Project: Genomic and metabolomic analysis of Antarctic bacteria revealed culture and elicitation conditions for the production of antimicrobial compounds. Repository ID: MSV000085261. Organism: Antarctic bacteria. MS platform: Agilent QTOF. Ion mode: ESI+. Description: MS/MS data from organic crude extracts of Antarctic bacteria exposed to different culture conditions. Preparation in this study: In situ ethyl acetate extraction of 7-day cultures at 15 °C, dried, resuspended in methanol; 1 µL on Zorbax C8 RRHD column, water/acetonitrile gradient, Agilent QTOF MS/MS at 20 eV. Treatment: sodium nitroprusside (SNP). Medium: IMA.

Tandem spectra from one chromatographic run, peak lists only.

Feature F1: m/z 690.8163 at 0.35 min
strong (>30%): 90.9751
medium (5-30%): 158.9672 220.9345 282.9003
weak (<5%): 80.9445 152.9437 302.9028

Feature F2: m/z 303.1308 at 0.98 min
strong (>30%): 115.0390 140.0311
medium (5-30%): 61.0215 82.0388 89.0254 154.0461 167.0408 169.0591 195.0669 205.0521

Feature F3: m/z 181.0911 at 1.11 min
strong (>30%): 51.0167 70.0563 75.0134 77.0314
medium (5-30%): 63.0193 68.0435 74.0072 89.0282 101.0311 102.0318

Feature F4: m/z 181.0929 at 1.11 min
strong (>30%): 51.0171 63.0134 70.0549 75.0135 77.0302 126.0309
medium (5-30%): 74.0056 89.0276 98.0471 115.0411

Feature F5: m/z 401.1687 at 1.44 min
strong (>30%): 55.0482 57.0268 57.0607 80.0378 102.0242 105.0571 106.0509 133.0614 232.0684 312.0767

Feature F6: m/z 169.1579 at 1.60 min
strong (>30%): 51.0106 55.0406 55.9981 65.0179 78.0255 101.0106 128.0218
medium (5-30%): 53.0237 55.0003 89.0107

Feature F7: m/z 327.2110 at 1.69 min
strong (>30%): 65.0155 67.0269 78.9969 79.0208 91.0156 103.9809 115.9977 129.9881 130.9819 171.0333

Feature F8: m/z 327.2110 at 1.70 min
strong (>30%): 55.0306 79.0237 131.9633 143.0148 196.0130
medium (5-30%): 76.9796 77.0061 82.0405 118.0148 203.9884

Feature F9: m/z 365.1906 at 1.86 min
strong (>30%): 54.9957 55.0323 83.0163
medium (5-30%): 53.0157 69.0050 77.0076 80.9976 84.0145 93.0050 105.0022

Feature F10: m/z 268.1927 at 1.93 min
strong (>30%): 77.0295 80.0388 91.0436 118.0502 167.0523 168.0595
medium (5-30%): 51.0165 106.0514 117.0431 128.0454

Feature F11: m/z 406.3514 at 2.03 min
strong (>30%): 58.0572 70.0565
medium (5-30%): 55.0471 57.0634 68.0403 72.0722 84.0732 88.0655 103.0815
weak (<5%): 86.0481

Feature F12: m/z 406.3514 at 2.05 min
strong (>30%): 57.0627 70.0565
medium (5-30%): 55.0476 56.0446 58.0580 60.0368 69.0602 71.0525 84.0722 88.0650

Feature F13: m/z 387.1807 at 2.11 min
strong (>30%): 77.0298 79.0452 105.0579
medium (5-30%): 103.0427 106.0607
weak (<5%): 51.0160 78.0332 80.0482 91.0446 104.0477

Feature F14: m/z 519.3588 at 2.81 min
strong (>30%): 132.0804 174.1268
medium (5-30%): 118.0649 133.0848 144.0786 145.0862 146.0931 158.0935 159.1021 175.1300

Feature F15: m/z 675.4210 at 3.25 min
strong (>30%): 67.0534 83.0468 107.0826 120.0812 133.0592 160.0851 205.9342
medium (5-30%): 132.0762 134.0940 410.2141
